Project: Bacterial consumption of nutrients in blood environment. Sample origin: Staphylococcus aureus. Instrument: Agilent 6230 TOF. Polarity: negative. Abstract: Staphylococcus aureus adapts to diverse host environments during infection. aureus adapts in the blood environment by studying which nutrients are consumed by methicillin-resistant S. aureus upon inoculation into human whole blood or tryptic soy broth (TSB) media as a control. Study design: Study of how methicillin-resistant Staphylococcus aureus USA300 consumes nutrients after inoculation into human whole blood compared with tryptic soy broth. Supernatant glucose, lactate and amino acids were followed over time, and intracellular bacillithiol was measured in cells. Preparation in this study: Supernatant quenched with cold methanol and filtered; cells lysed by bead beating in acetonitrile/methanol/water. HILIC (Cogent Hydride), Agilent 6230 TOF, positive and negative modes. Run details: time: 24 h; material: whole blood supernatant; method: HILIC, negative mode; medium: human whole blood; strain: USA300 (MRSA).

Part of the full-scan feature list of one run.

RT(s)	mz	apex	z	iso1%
547	218.934	1.8e4	-	-
547	678.802	1.0e4	1	44
547	892.788	7.7e3	-	-
547	866.782	5.9e3	-	-
548	216.933	2.3e4	-	-
548	746.788	9.7e3	1	43
548	594.842	8.7e3	-	-
548	526.855	7.1e3	-	-
548	696.798	6.5e3	-	-
548	612.829	5.8e3	-	-
549	536.883	3.2e4	-	-
549	136.985	1.4e4	-	-
549	306.919	5.8e3	-	-
550	1038.001	7.9e3	-	-
550	458.868	7.3e3	-	-
550	385.938	6.7e3	-	-
551	90.130	8.0e3	-	-
551	238.930	8.0e3	-	-
551	178.840	7.0e3	-	-
553	940.692	9.3e3	-	-
555	774.793	8.0e3	-	-
555	331.001	6.9e3	-	-
555	738.772	6.4e3	-	-
555	670.790	6.1e3	-	-
556	362.940	6.6e3	-	-
558	933.590	6.5e3	1	71
559	694.777	8.6e3	-	-
559	710.762	6.9e3	-	-
562	298.151	1.3e4	-	-
563	251.098	7.7e3	-	-
563	842.778	5.9e3	-	-
564	253.093	1.2e4	-	-
564	480.933	1.2e4	-	-
564	480.132	7.6e3	-	-
564	684.890	6.2e3	-	-
564	338.084	5.9e3	-	-
565	366.138	2.4e4	1	22
565	548.921	9.6e3	-	-
565	207.086	9.4e3	-	-
565	784.826	9.4e3	-	-
565	852.811	8.2e3	-	-
565	768.852	6.8e3	-	-
566	260.997	2.4e4	-	-
566	412.946	1.4e4	-	-
566	344.959	1.3e4	1	27
566	1021.635	1.1e4	-	-
566	564.895	1.0e4	-	-
566	700.864	9.5e3	-	-
566	204.090	7.2e3	-	-
566	580.869	6.8e3	-	-
566	650.860	6.1e3	-	-
567	321.081	3.3e4	1	18
567	276.975	1.1e4	-	-
567	496.907	9.7e3	-	-
567	632.880	9.6e3	-	-
567	351.091	9.6e3	-	-
567	331.001	9.1e3	-	-
567	648.855	8.9e3	-	-
567	396.972	8.8e3	-	-
567	428.920	8.7e3	-	-
567	732.815	7.1e3	-	-
567	868.784	7.0e3	-	-
567	616.906	6.9e3	-	-
567	498.914	6.8e3	-	-
567	884.763	6.0e3	-	-
567	464.962	6.0e3	-	-
567	816.778	6.0e3	-	-
568	328.985	1.3e4	-	-
568	223.079	1.2e4	-	-
568	716.842	9.6e3	-	-
568	800.801	8.4e3	-	-
568	182.987	8.1e3	-	-
568	802.793	6.6e3	-	-
568	693.438	6.2e3	-	-
569	269.088	1.4e4	-	-
570	154.974	1.3e4	-	-
570	1022.693	7.7e3	-	-
570	220.955	6.0e3	-	-
570	792.837	5.9e3	-	-
572	182.990	8.0e3	-	-
572	806.740	7.7e3	-	-
574	234.101	9.7e3	-	-
574	90.131	9.1e3	-	-
574	1038.016	6.9e3	-	-
574	250.128	6.7e3	-	-
575	280.111	2.0e4	-	-
575	712.762	7.0e3	-	-
578	654.793	8.8e3	-	-
578	1024.667	7.3e3	-	-
578	933.600	6.4e3	-	-
578	920.678	6.1e3	-	-
579	105.960	7.3e3	-	-
579	874.732	6.0e3	-	-
580	111.868	8.8e3	-	-
580	956.686	8.3e3	1	45
580	1038.000	7.1e3	-	-
580	193.082	5.9e3	-	-
581	653.799	5.8e3	-	-
583	138.019	1.6e4	-	-
583	710.751	9.1e3	-	-
584	940.674	8.0e3	-	-
585	250.126	7.2e3	-	-
586	223.076	1.0e4	-	-
586	297.149	8.9e3	-	-
588	1017.658	1.1e4	1	72
589	939.639	1.3e4	-	-
589	586.805	8.6e3	-	-
589	890.700	6.8e3	-	-
590	949.670	1.9e4	1	59
590	888.700	9.7e3	-	-
590	1038.022	7.2e3	-	-
590	972.663	7.0e3	-	-
590	862.700	6.4e3	-	-
590	1040.638	5.9e3	-	-
591	820.714	1.4e4	-	-
591	941.647	6.9e3	-	-
591	340.232	6.4e3	-	-
592	668.766	2.0e4	-	-
592	906.677	6.9e3	-	-
593	752.729	1.4e4	-	-
593	754.731	8.3e3	-	-
593	686.746	7.3e3	-	-
594	282.908	8.4e3	-	-
594	822.718	7.1e3	1	45
594	226.062	6.0e3	-	-
595	364.869	2.7e4	-	-
595	250.120	1.1e4	-	-
595	434.855	9.5e3	-	-
595	742.703	7.2e3	-	-
595	450.831	7.0e3	-	-
595	878.676	6.3e3	-	-
596	920.658	8.0e3	-	-
597	366.868	7.7e3	-	-
599	516.817	2.3e4	-	-
599	253.034	6.7e3	-	-
600	296.099	1.6e4	-	-
600	738.753	8.4e3	-	-
601	130.959	2.0e4	-	-
601	670.767	9.0e3	-	-
601	223.048	7.0e3	-	-
602	904.677	8.5e3	-	-
602	728.730	6.8e3	-	-
602	838.691	6.7e3	-	-
602	737.754	5.8e3	-	-
603	212.919	3.0e4	-	-
603	364.086	2.3e4	-	-
603	448.830	1.7e4	-	-
603	768.706	9.2e3	1	42
603	616.757	7.7e3	-	-
603	464.807	6.2e3	-	-
604	198.946	1.4e4	-	-
604	251.097	7.7e3	-	-
604	988.639	6.1e3	-	-
605	600.779	1.5e4	-	-
605	836.692	1.0e4	-	-
605	318.115	7.8e3	-	-
605	177.063	7.1e3	-	-
605	674.724	5.8e3	-	-
606	684.742	1.3e4	-	-
606	602.780	7.9e3	-	-
606	810.690	7.3e3	-	-
607	194.101	1.6e4	-	-
607	380.844	9.1e3	-	-
607	1022.611	8.2e3	-	-
607	206.960	6.1e3	-	-
609	532.793	1.1e4	-	-
609	354.841	7.6e3	-	-
609	296.977	6.1e3	-	-
610	296.882	1.7e4	-	-
610	461.335	1.4e4	1	23
610	1021.628	1.1e4	-	-
610	250.113	1.1e4	-	-
610	796.714	7.1e3	-	-
610	262.910	6.2e3	-	-
611	700.722	6.5e3	-	-
611	226.054	5.9e3	-	-
613	581.525	1.0e4	-	-
613	66.000	8.3e3	-	-
614	919.663	6.1e3	-	-
615	220.946	1.2e4	-	-
615	422.829	9.4e3	-	-
615	518.818	8.7e3	-	-
616	339.228	2.5e4	-	-
616	279.075	1.5e4	-	-
616	211.084	9.6e3	-	-
616	812.692	6.6e3	-	-
616	242.021	6.5e3	-	-
616	202.891	6.1e3	-	-
617	145.968	1.9e4	-	-
617	579.380	1.0e4	1	45
617	404.266	9.5e3	-	-
617	196.024	7.4e3	-	-
617	248.040	6.5e3	-	-
618	561.394	6.3e3	-	-
619	151.050	2.4e4	-	-
619	649.512	2.2e4	-	-
619	198.011	1.2e4	-	-
619	515.388	7.7e3	-	-
619	251.101	7.0e3	-	-
619	1175.829	5.8e3	-	-
620	813.469	3.2e4	-	-
620	403.263	2.7e4	-	-
620	112.040	2.6e4	-	-
620	237.087	2.3e4	1	20
620	176.045	1.4e4	-	-
620	310.115	1.4e4	-	-
620	340.231	8.3e3	-	-
620	747.491	7.9e3	-	-
620	660.743	6.7e3	-	-
620	576.778	6.6e3	-	-
620	744.708	6.2e3	-	-
621	701.484	1.2e4	-	-
621	111.866	8.8e3	-	-
621	1038.003	8.4e3	-	-
622	574.322	2.9e4	1	33
622	182.988	1.0e4	-	-
622	449.269	6.3e3	-	-
623	574.779	9.8e3	-	-
623	264.108	9.0e3	-	-
623	506.791	8.4e3	-	-
623	312.169	7.8e3	-	-
623	177.065	7.1e3	-	-
623	508.789	5.9e3	-	-
623	894.653	5.9e3	-	-
624	378.102	3.2e4	-	-
624	118.930	1.8e4	-	-
624	650.515	9.1e3	-	-
624	590.754	6.9e3	-	-
624	644.768	6.5e3	-	-
625	120.927	8.0e3	-	-
625	152.955	5.9e3	-	-
626	746.485	2.3e4	-	-
626	814.473	1.9e4	1	36
626	658.742	8.4e3	-	-
626	888.692	8.2e3	-	-
626	251.097	7.0e3	-	-
627	794.716	7.7e3	-	-
629	240.087	1.5e4	-	-
629	270.879	9.4e3	-	-
629	272.877	5.8e3	-	-
630	220.947	1.3e4	-	-
630	154.974	1.1e4	-	-
630	490.816	1.1e4	-	-
630	1037.999	7.4e3	-	-
630	202.891	6.2e3	-	-
632	726.729	8.6e3	-	-
632	712.751	6.6e3	-	-
632	880.677	5.9e3	-	-
633	145.965	2.1e4	-	-
633	178.842	1.1e4	-	-
633	495.303	1.1e4	-	-
633	642.766	1.0e4	-	-
634	301.000	2.4e4	-	-
634	301.068	1.3e4	-	-
634	742.709	5.8e3	-	-
635	302.999	1.1e4	-	-
635	558.804	9.5e3	-	-
635	497.305	6.3e3	-	-
636	338.867	1.2e4	-	-
639	356.180	1.3e4	-	-
639	90.133	1.1e4	-	-
639	182.986	1.1e4	-	-
639	251.102	6.3e3	-	-
639	772.776	6.2e3	-	-
639	362.940	6.0e3	-	-
640	302.099	1.5e4	-	-
640	208.975	8.3e3	-	-
640	204.090	7.7e3	-	-
641	250.129	8.9e3	-	-
641	283.009	7.5e3	-	-
641	386.054	7.1e3	-	-
642	157.009	7.0e3	-	-
642	160.953	5.9e3	-	-
644	1021.625	1.1e4	-	-
644	111.866	9.9e3	-	-
644	265.938	9.4e3	-	-
644	580.308	6.7e3	-	-
645	223.045	1.1e4	-	-
645	174.957	6.8e3	-	-
646	366.138	1.3e4	1	26
646	248.041	8.1e3	-	-
647	253.094	7.1e3	-	-
647	251.096	6.0e3	-	-
648	239.017	2.2e4	-	-
648	298.151	1.0e4	1	33
648	480.133	6.8e3	-	-
648	340.065	6.6e3	-	-
649	334.930	6.6e3	-	-
649	296.976	6.3e3	-	-
650	286.030	7.2e3	-	-
650	638.818	6.7e3	-	-
650	286.948	6.3e3	-	-
650	560.804	6.1e3	-	-
651	260.997	9.2e3	-	-
652	321.082	2.3e4	1	20
652	145.969	2.0e4	-	-
652	198.949	1.1e4	-	-
652	778.740	7.7e3	-	-
653	90.126	1.2e4	-	-
653	286.026	6.9e3	-	-
653	684.752	6.0e3	-	-
655	154.975	1.6e4	-	-
655	186.917	1.3e4	-	-
655	223.042	1.1e4	-	-
656	188.915	6.2e3	-	-
657	788.765	9.8e3	-	-
657	856.747	8.1e3	-	-
657	780.746	7.2e3	-	-
657	270.880	6.2e3	-	-
658	704.804	1.3e4	-	-
659	269.087	1.2e4	-	-
659	474.843	1.0e4	-	-
659	626.791	9.8e3	-	-
660	337.076	2.5e4	-	-
660	223.060	9.5e3	-	-
661	217.016	6.9e3	-	-
662	254.904	1.4e4	-	-
662	1021.639	1.1e4	-	-
662	397.080	1.1e4	-	-
663	610.816	1.2e4	-	-
663	772.790	9.7e3	-	-
663	486.869	6.0e3	-	-
665	762.763	9.3e3	-	-
665	710.756	7.4e3	-	-
665	392.881	6.0e3	-	-
665	476.843	6.0e3	-	-
665	242.943	5.9e3	-	-
666	57.976	9.7e3	-	-
667	542.830	1.0e4	-	-
667	628.793	6.7e3	-	-
668	612.816	6.6e3	-	-
669	694.776	9.3e3	-	-
670	620.843	1.6e4	-	-
670	266.935	1.4e4	-	-
670	188.914	6.5e3	-	-
670	762.328	6.3e3	-	-
670	846.724	5.8e3	-	-
671	212.918	1.0e4	-	-
671	226.048	8.4e3	-	-
671	250.120	6.9e3	-	-
672	111.858	1.1e4	-	-
672	226.054	6.8e3	-	-
672	256.902	6.8e3	-	-
673	364.087	3.1e4	1	20
673	296.099	1.4e4	-	-
673	688.828	1.0e4	-	-
673	758.344	8.7e3	-	-
673	217.013	6.9e3	-	-
673	544.829	6.3e3	-	-
674	647.267	2.4e4	1	40
674	748.313	1.9e4	1	41
674	657.296	1.3e4	1	39
674	220.946	1.2e4	-	-
674	406.855	1.1e4	-	-
674	840.772	6.6e3	-	-
674	696.778	6.6e3	-	-
674	830.746	6.0e3	-	-
675	182.986	1.1e4	-	-
676	732.320	8.3e3	-	-
678	796.317	7.3e3	-	-
678	310.114	6.8e3	-	-
678	856.755	5.9e3	-	-
679	378.102	2.7e4	-	-
679	682.326	1.7e4	1	38
679	442.898	6.1e3	-	-
680	678.803	8.9e3	-	-
680	340.066	7.6e3	-	-
681	250.967	9.4e3	-	-
681	312.164	6.5e3	-	-
683	136.987	3.4e4	-	-
683	268.054	1.5e4	-	-
683	775.325	1.4e4	1	42
683	155.059	1.1e4	-	-
684	390.881	1.2e4	-	-
684	194.100	6.4e3	-	-
685	262.089	1.9e4	1	23
686	86.986	3.3e4	-	-
687	127.987	7.4e3	-	-
688	331.083	1.1e4	-	-
688	216.020	8.3e3	-	-
689	198.953	9.3e3	-	-
690	594.842	8.9e3	-	-
690	262.915	6.7e3	-	-
690	224.993	6.1e3	-	-
691	468.895	2.3e4	-	-
691	452.921	1.4e4	-	-
691	306.919	1.3e4	-	-
691	322.893	1.2e4	-	-
691	199.068	1.1e4	-	-
691	672.850	8.9e3	-	-
691	188.914	6.0e3	-	-
692	104.953	2.5e4	-	-
692	158.988	2.3e4	-	-
692	536.883	2.1e4	-	-
692	267.057	2.0e4	-	-
692	374.906	8.4e3	-	-
692	164.955	7.0e3	-	-
693	604.868	1.2e4	-	-
693	182.986	1.1e4	-	-
693	111.866	1.1e4	-	-
